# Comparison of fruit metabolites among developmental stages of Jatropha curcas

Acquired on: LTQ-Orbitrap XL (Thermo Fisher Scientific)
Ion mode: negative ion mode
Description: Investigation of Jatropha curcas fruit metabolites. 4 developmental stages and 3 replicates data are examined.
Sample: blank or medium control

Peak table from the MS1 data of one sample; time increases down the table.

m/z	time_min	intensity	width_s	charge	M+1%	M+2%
1053.286	53.77	3.0e4	13	-	-	-
705.245	53.80	6.4e4	98	-	-	-
348.109	53.80	4.8e4	25	-	-	-
1078.841	53.80	4.2e4	13	-	-	-
1069.545	53.80	3.8e4	27	-	-	-
827.436	53.80	3.5e4	36	-	-	-
198.967	53.83	7.1e4	29	-	-	-
585.347	53.83	4.3e4	11	-	-	-
835.292	53.83	3.8e4	96	-	-	-
1011.574	53.86	7.0e4	120	-	-	-
348.094	53.86	6.4e4	20	-	-	-
852.605	53.86	4.2e4	16	-	-	-
725.560	53.86	4.1e4	15	-	-	-
313.238	53.86	4.0e4	29	-	-	-
1036.668	53.86	3.9e4	18	-	-	-
521.253	53.86	3.3e4	7	-	-	-
566.343	53.89	4.5e4	64	-	-	-
762.310	53.89	4.3e4	36	-	-	-
994.639	53.89	3.8e4	18	-	-	-
220.966	53.89	3.5e4	40	-	-	-
755.525	53.92	6.5e4	64	-	-	-
519.317	53.92	5.2e4	18	-	-	-
741.300	53.92	4.4e4	120	-	-	-
1008.691	53.92	3.4e4	15	-	-	-
831.335	53.92	3.0e4	31	-	-	-
989.831	53.95	4.4e4	33	-	-	-
1321.131	53.95	3.5e4	25	-	-	-
1205.957	53.95	2.9e4	16	-	-	-
1072.546	53.95	2.8e4	24	-	-	-
528.292	53.98	6.2e4	56	-	-	-
797.570	53.98	3.9e4	40	-	-	-
739.527	53.98	3.5e4	9	-	-	-
699.217	54.01	5.1e4	27	-	-	-
890.459	54.01	4.8e4	16	-	-	-
1412.082	54.01	4.6e4	24	-	-	-
1322.649	54.01	4.3e4	82	-	-	-
464.270	54.01	4.3e4	18	-	-	-
1357.092	54.04	6.2e4	82	-	-	-
1144.679	54.04	5.6e4	85	-	-	-
593.275	54.04	4.8e4	40	-	-	-
1037.815	54.04	4.6e4	22	-	-	-
819.279	54.04	4.0e4	33	-	-	-
1069.543	54.04	3.1e4	11	-	-	-
577.355	54.04	2.9e4	18	-	-	-
652.302	54.07	6.5e4	38	-	-	-
835.353	54.07	4.4e4	24	-	-	-
948.418	54.07	4.0e4	22	-	-	-
520.331	54.13	6.5e4	29	-	-	-
218.957	54.13	5.8e4	20	-	-	-
837.610	54.13	3.9e4	18	-	-	-
409.245	54.13	3.1e4	16	-	-	-
375.293	54.13	2.9e4	15	-	-	-
528.293	54.16	6.8e4	20	-	-	-
1285.152	54.16	6.1e4	169	-	-	-
529.304	54.16	5.7e4	25	-	-	-
1135.655	54.16	4.2e4	27	-	-	-
489.245	54.16	3.3e4	13	-	-	-
990.832	54.16	3.0e4	33	-	-	-
1356.089	54.19	6.8e4	24	-	-	-
784.405	54.19	5.3e4	36	-	-	-
1405.945	54.19	4.9e4	15	-	-	-
904.565	54.19	3.8e4	22	-	-	-
577.017	54.19	3.6e4	7	-	-	-
160.953	54.19	3.5e4	16	-	-	-
506.378	54.19	3.3e4	9	-	-	-
115.921	54.19	2.9e4	15	-	-	-
198.973	54.22	6.7e4	44	-	-	-
635.285	54.22	5.0e4	36	-	-	-
577.045	54.22	5.0e4	13	-	-	-
755.557	54.22	4.8e4	95	1	73	-
1078.765	54.22	3.3e4	15	-	-	-
756.530	54.22	3.2e4	15	-	-	-
183.175	54.22	3.0e4	13	-	-	-
1255.750	54.25	4.5e4	60	-	-	-
545.290	54.25	3.9e4	35	-	-	-
519.320	54.28	5.1e4	13	-	-	-
124.980	54.28	4.6e4	36	-	-	-
1012.579	54.32	6.0e4	31	-	-	-
701.538	54.32	5.9e4	67	-	-	-
797.570	54.32	5.4e4	13	-	-	-
577.296	54.32	4.8e4	18	-	-	-
835.291	54.32	4.7e4	56	-	-	-
739.528	54.32	3.8e4	11	-	-	-
425.239	54.35	5.5e4	62	-	-	-
642.574	54.35	5.3e4	165	-	-	-
463.257	54.35	4.8e4	36	-	-	-
486.285	54.35	4.2e4	29	-	-	-
1432.187	54.35	4.0e4	18	-	-	-
899.604	54.35	3.3e4	7	-	-	-
1024.398	54.38	4.3e4	66	-	-	-
1254.747	54.38	4.1e4	60	-	-	-
197.907	54.38	3.5e4	16	-	-	-
220.967	54.38	3.3e4	25	-	-	-
207.062	54.38	3.0e4	11	-	-	-
1010.580	54.41	6.4e4	107	-	-	-
450.315	54.41	4.8e4	33	-	-	-
827.437	54.41	4.7e4	35	-	-	-
627.251	54.41	4.3e4	45	-	-	-
959.570	54.41	4.1e4	35	-	-	-
577.266	54.41	4.1e4	33	-	-	-
807.629	54.41	3.6e4	51	-	-	-
1070.660	54.44	6.9e4	89	-	-	-
1037.820	54.44	4.9e4	15	-	-	-
443.259	54.44	4.4e4	38	-	-	-
739.538	54.44	3.0e4	16	-	-	-
1069.707	54.44	3.0e4	22	-	-	-
577.227	54.47	6.2e4	38	-	-	-
577.419	54.50	5.9e4	16	-	-	-
707.307	54.50	5.3e4	36	-	-	-
728.271	54.50	5.0e4	80	-	-	-
962.649	54.50	4.4e4	13	-	-	-
577.394	54.50	4.0e4	18	-	-	-
218.958	54.53	5.8e4	11	-	-	-
555.312	54.53	5.7e4	42	-	-	-
1326.043	54.53	4.9e4	138	-	-	-
506.378	54.53	3.4e4	22	-	-	-
830.547	54.53	2.9e4	18	-	-	-
519.317	54.56	6.1e4	35	-	-	-
899.753	54.56	5.5e4	69	-	-	-
571.070	54.56	5.3e4	9	-	-	-
1212.737	54.56	3.6e4	13	-	-	-
698.297	54.56	3.0e4	24	-	-	-
835.352	54.56	2.9e4	15	-	-	-
860.402	54.59	5.0e4	152	-	-	-
699.206	54.59	4.7e4	75	3	99	-
1036.667	54.59	4.6e4	51	-	-	-
899.606	54.59	3.0e4	15	-	-	-
681.539	54.62	6.1e4	40	-	-	-
590.052	54.62	3.8e4	55	-	-	-
577.596	54.62	3.4e4	18	-	-	-
903.563	54.65	5.3e4	134	-	-	-
577.407	54.65	3.9e4	16	-	-	-
782.425	54.65	3.6e4	7	-	-	-
1022.706	54.65	3.6e4	24	-	-	-
577.383	54.65	3.4e4	20	-	-	-
244.145	54.68	5.0e4	78	-	-	-
589.449	54.68	4.7e4	27	-	-	-
585.347	54.68	4.5e4	62	-	-	-
645.530	54.68	4.2e4	18	-	-	-
642.555	54.68	4.1e4	46	-	-	-
648.344	54.68	3.8e4	18	-	-	-
431.191	54.68	3.7e4	24	-	-	-
306.108	54.68	3.2e4	49	-	-	-
112.985	54.71	3.8e4	13	-	-	-
577.257	54.71	3.7e4	16	-	-	-
852.604	54.71	3.6e4	25	-	-	-
309.173	54.71	3.4e4	9	-	-	-
817.282	54.71	3.2e4	38	-	-	-
481.283	54.74	6.0e4	80	-	-	-
966.440	54.74	5.5e4	24	-	-	-
520.331	54.74	5.3e4	15	-	-	-
577.323	54.74	5.2e4	64	-	-	-
990.648	54.74	4.9e4	24	-	-	-
716.575	54.74	3.8e4	15	-	-	-
817.657	54.74	3.7e4	29	-	-	-
887.547	54.74	3.4e4	27	-	-	-
188.675	54.74	2.9e4	64	-	-	-
188.736	54.74	2.9e4	44	-	-	-
699.217	54.77	4.1e4	20	-	-	-
744.483	54.77	3.3e4	20	-	-	-
1433.189	54.77	3.0e4	29	-	-	-
223.959	54.80	6.5e4	13	-	-	-
1411.076	54.80	4.4e4	24	-	-	-
394.262	54.80	4.1e4	27	-	-	-
1019.714	54.83	7.0e4	31	-	-	-
745.500	54.83	5.3e4	194	-	-	-
1201.685	54.83	5.2e4	65	-	-	-
837.610	54.83	5.1e4	22	-	-	-
1212.735	54.83	4.3e4	15	-	-	-
453.394	54.83	3.6e4	31	-	-	-
705.581	54.83	3.5e4	11	-	-	-
1327.047	54.86	6.9e4	13	-	-	-
1273.704	54.86	5.4e4	138	-	-	-
348.109	54.86	4.7e4	20	-	-	-
183.175	54.89	5.7e4	25	-	-	-
442.283	54.89	5.4e4	106	-	-	-
886.553	54.89	5.1e4	33	-	-	-
967.430	54.89	5.0e4	29	-	-	-
1255.751	54.89	4.0e4	24	-	-	-
680.401	54.92	3.9e4	11	-	-	-
1361.176	54.92	3.8e4	7	-	-	-
327.877	54.92	3.1e4	11	-	-	-
1305.969	54.95	5.1e4	11	-	-	-
775.271	54.95	3.7e4	22	-	-	-
498.346	54.95	3.6e4	47	-	-	-
1001.866	54.98	3.7e4	55	-	-	-
566.343	55.01	5.3e4	45	-	-	-
197.910	55.01	3.6e4	45	-	-	-
577.188	55.04	5.7e4	16	-	-	-
218.957	55.04	3.6e4	15	-	-	-
754.423	55.04	3.6e4	11	-	-	-
218.966	55.04	3.5e4	16	-	-	-
463.252	55.04	3.1e4	16	-	-	-
577.166	55.04	3.0e4	15	-	-	-
553.250	55.04	3.0e4	22	-	-	-
577.352	55.07	4.8e4	15	-	-	-
160.959	55.07	3.5e4	15	-	-	-
188.682	55.07	3.5e4	60	-	-	-
1274.705	55.07	3.4e4	15	-	-	-
962.650	55.07	3.2e4	36	-	-	-
1035.850	55.10	7.1e4	13	-	-	-
1135.654	55.10	5.0e4	13	-	-	-
569.074	55.13	5.6e4	113	-	-	-
577.207	55.13	5.2e4	36	-	-	-
537.291	55.13	4.7e4	55	-	-	-
661.328	55.13	4.3e4	29	-	-	-
1021.441	55.13	3.5e4	33	-	-	-
959.569	55.13	3.0e4	11	-	-	-
451.290	55.16	6.0e4	18	-	-	-
681.538	55.16	5.6e4	11	-	-	-
1305.972	55.16	5.3e4	33	-	-	-
1218.697	55.16	5.2e4	127	-	-	-
784.404	55.16	5.1e4	24	-	-	-
1430.106	55.16	3.6e4	16	-	-	-
967.430	55.16	3.5e4	25	3	146	-
835.290	55.16	2.8e4	18	-	-	-
198.974	55.19	6.8e4	36	-	-	-
939.567	55.19	6.2e4	24	-	-	-
867.540	55.19	4.1e4	18	-	-	-
1037.671	55.19	3.4e4	18	-	-	-
890.455	55.22	5.3e4	40	-	-	-
577.272	55.22	4.5e4	18	-	-	-
515.280	55.22	4.0e4	13	-	-	-
995.681	55.22	3.7e4	27	-	-	-
1331.159	55.22	3.6e4	45	-	-	-
699.552	55.26	4.3e4	27	-	-	-
1286.155	55.26	4.0e4	38	-	-	-
529.285	55.26	3.9e4	58	-	-	-
659.545	55.26	3.3e4	45	-	-	-
1432.188	55.29	3.5e4	60	-	-	-
327.868	55.29	3.1e4	22	-	-	-
528.291	55.32	4.7e4	9	-	-	-
1012.577	55.32	4.2e4	16	-	-	-
642.557	55.32	4.1e4	55	-	-	-
837.609	55.32	3.9e4	13	-	-	-
541.249	55.32	3.3e4	20	-	-	-
1272.756	55.32	3.3e4	13	-	-	-
124.980	55.35	6.5e4	27	-	-	-
464.270	55.35	5.1e4	29	-	-	-
555.312	55.35	3.7e4	33	-	-	-
852.603	55.35	3.6e4	13	-	-	-
1201.684	55.35	3.6e4	31	-	-	-
715.516	55.35	3.1e4	15	-	-	-
804.503	55.35	3.0e4	18	-	-	-
188.742	55.35	2.9e4	31	-	-	-
465.269	55.38	5.9e4	91	-	-	-
900.757	55.38	4.5e4	18	-	-	-
577.179	55.38	3.6e4	13	-	-	-
443.258	55.41	5.3e4	11	-	-	-
927.286	55.41	5.1e4	16	-	-	-
506.377	55.41	4.5e4	31	-	-	-
545.290	55.41	3.7e4	9	-	-	-
576.979	55.41	3.4e4	15	-	-	-
1411.078	55.41	3.3e4	22	-	-	-
577.076	55.44	6.3e4	45	-	-	-
867.291	55.44	5.0e4	174	-	-	-
666.058	55.44	4.3e4	29	-	-	-
208.058	55.44	4.2e4	38	-	-	-
648.342	55.44	3.9e4	53	-	-	-
754.423	55.47	5.3e4	22	-	-	-
367.261	55.47	4.2e4	29	-	-	-
741.300	55.47	3.7e4	13	-	-	-
635.286	55.47	3.6e4	13	-	-	-
783.428	55.50	4.2e4	18	-	-	-
830.546	55.50	3.9e4	22	-	-	-
794.476	55.50	3.4e4	16	-	-	-
329.287	55.50	3.4e4	31	-	-	-
1360.173	55.53	6.7e4	93	-	-	-
698.296	55.53	4.5e4	42	-	-	-
775.271	55.53	3.3e4	24	-	-	-
515.280	55.53	3.2e4	35	-	-	-
348.089	55.53	3.0e4	16	-	-	-
514.305	55.56	6.6e4	22	-	-	-
577.167	55.56	4.4e4	15	-	-	-
837.606	55.56	3.0e4	15	-	-	-
304.099	55.59	5.1e4	33	-	-	-
707.308	55.59	4.0e4	36	-	-	-
198.978	55.62	6.7e4	69	-	-	-
576.871	55.62	4.6e4	33	-	-	-
486.284	55.65	6.0e4	76	-	-	-
509.420	55.65	5.6e4	25	-	-	-
521.253	55.65	5.2e4	116	-	-	-
601.343	55.65	4.9e4	20	-	-	-
188.677	55.65	2.8e4	36	-	-	-
528.292	55.68	5.7e4	71	-	-	-
1254.748	55.68	5.3e4	60	-	-	-
577.061	55.68	3.9e4	16	-	-	-
909.633	55.74	3.7e4	42	-	-	-
577.097	55.77	5.6e4	38	-	-	-
995.684	55.77	3.8e4	18	-	-	-
441.930	55.80	4.4e4	25	-	-	-
891.360	55.80	4.2e4	38	-	-	-
577.025	55.80	3.8e4	25	-	-	-
1089.793	55.80	3.5e4	31	-	-	-
804.503	55.80	3.5e4	27	-	-	-
755.525	55.83	6.8e4	31	-	-	-
569.073	55.83	6.8e4	42	-	-	-
1078.764	55.83	6.1e4	56	1	93	63
962.648	55.83	5.9e4	82	-	-	-
762.310	55.83	5.2e4	18	-	-	-
661.328	55.83	4.9e4	67	-	-	-
625.254	55.83	4.9e4	33	-	-	-
739.527	55.83	4.8e4	35	-	-	-
244.145	55.83	4.8e4	69	-	-	-
739.537	55.83	4.7e4	91	-	-	-
443.259	55.83	4.7e4	35	-	-	-
635.285	55.83	4.2e4	15	-	-	-
817.281	55.83	4.2e4	25	-	-	-
506.378	55.83	3.7e4	25	-	-	-
715.518	55.83	3.6e4	11	-	-	-
529.285	55.83	3.4e4	18	-	-	-
498.346	55.86	5.2e4	64	-	-	-
701.538	55.86	4.7e4	27	-	-	-
755.559	55.86	4.6e4	18	-	-	-
425.239	55.86	4.3e4	36	-	-	-
807.629	55.86	3.8e4	22	-	-	-
569.364	55.86	3.3e4	11	-	-	-
311.168	55.86	3.0e4	11	-	-	-
1320.126	55.89	3.4e4	35	-	-	-
409.244	55.89	3.0e4	18	-	-	-
817.659	55.89	2.9e4	13	-	-	-
739.304	55.92	6.7e4	69	-	-	-
867.291	55.92	5.0e4	16	-	-	-
699.217	55.92	4.9e4	15	-	-	-
576.964	55.92	4.0e4	15	-	-	-
577.152	55.95	5.0e4	25	-	-	-
545.290	55.95	4.6e4	44	-	-	-
828.412	55.95	4.3e4	20	-	-	-
698.296	55.95	4.0e4	65	-	-	-
450.315	55.95	3.8e4	33	-	-	-
1290.713	55.95	3.6e4	29	-	-	-
1361.173	55.95	3.5e4	22	-	-	-
627.251	55.95	3.2e4	16	-	-	-
208.057	55.98	4.5e4	62	-	-	-
553.250	55.98	3.8e4	40	-	-	-
681.539	56.01	6.1e4	47	-	-	-
800.537	56.01	4.7e4	18	-	-	-
576.907	56.01	3.5e4	20	-	-	-
681.395	56.01	3.0e4	13	-	-	-
537.291	56.04	4.6e4	29	-	-	-
1201.686	56.07	5.0e4	36	-	-	-
707.307	56.07	4.2e4	49	-	-	-
338.208	56.07	3.6e4	25	-	-	-
953.853	56.07	3.2e4	36	-	-	-
198.980	56.07	3.2e4	13	-	-	-
188.677	56.07	3.1e4	20	-	-	-
520.332	56.10	6.7e4	24	-	-	-
1284.149	56.10	5.9e4	95	-	-	-
837.620	56.10	4.4e4	22	-	-	-
810.471	56.10	3.8e4	24	-	-	-
165.954	56.10	3.3e4	18	-	-	-
743.507	56.13	5.3e4	56	-	-	-
1072.545	56.13	3.7e4	38	-	-	-
464.270	56.16	5.3e4	15	-	-	-
1012.577	56.16	4.7e4	78	-	-	-
1212.736	56.16	4.3e4	62	-	-	-
860.403	56.16	3.8e4	24	-	-	-
775.557	56.16	3.1e4	20	-	-	-
521.254	56.16	3.1e4	16	-	-	-
577.056	56.20	5.2e4	9	-	-	-
989.831	56.20	5.0e4	60	-	-	-
967.430	56.20	4.9e4	42	-	-	-
1306.854	56.20	3.3e4	16	-	-	-
198.975	56.26	3.9e4	45	-	-	-
659.545	56.26	3.5e4	18	-	-	-
887.548	56.26	3.2e4	18	-	-	-
585.347	56.29	4.6e4	25	-	-	-
1326.042	56.29	4.4e4	31	-	-	-
577.331	56.29	3.2e4	13	-	-	-
218.957	56.32	4.7e4	15	-	-	-
967.763	56.32	3.6e4	11	1	83	-
304.103	56.32	3.1e4	22	-	-	-
577.361	56.32	3.0e4	13	-	-	-
627.268	56.35	6.6e4	27	-	-	-
577.003	56.35	4.2e4	25	-	-	-
577.183	56.35	3.8e4	20	-	-	-
867.291	56.35	3.8e4	13	-	-	-
900.757	56.35	3.5e4	25	-	-	-
1432.187	56.35	3.5e4	16	-	-	-
1358.091	56.35	3.5e4	11	-	-	-
701.538	56.38	4.1e4	29	-	-	-
1127.670	56.38	3.1e4	16	-	-	-
197.922	56.38	3.0e4	11	-	-	-
496.349	56.41	7.1e4	33	-	-	-
1327.046	56.41	5.1e4	87	-	-	-
642.557	56.41	4.0e4	15	-	-	-
1322.648	56.41	4.0e4	40	-	-	-
1008.690	56.41	3.9e4	11	-	-	-
807.629	56.41	3.6e4	15	-	-	-
890.458	56.44	6.7e4	55	-	-	-
680.391	56.44	6.7e4	69	-	-	-
1144.680	56.44	4.7e4	33	-	-	-
577.111	56.44	4.2e4	15	-	-	-
601.344	56.44	4.0e4	22	-	-	-
705.244	56.44	3.7e4	9	-	-	-
1069.705	56.44	3.6e4	53	-	-	-
1037.671	56.47	4.8e4	16	-	-	-
1254.746	56.47	4.3e4	45	1	83	-
995.689	56.47	3.9e4	13	-	-	-
1347.127	56.47	3.5e4	18	-	-	-
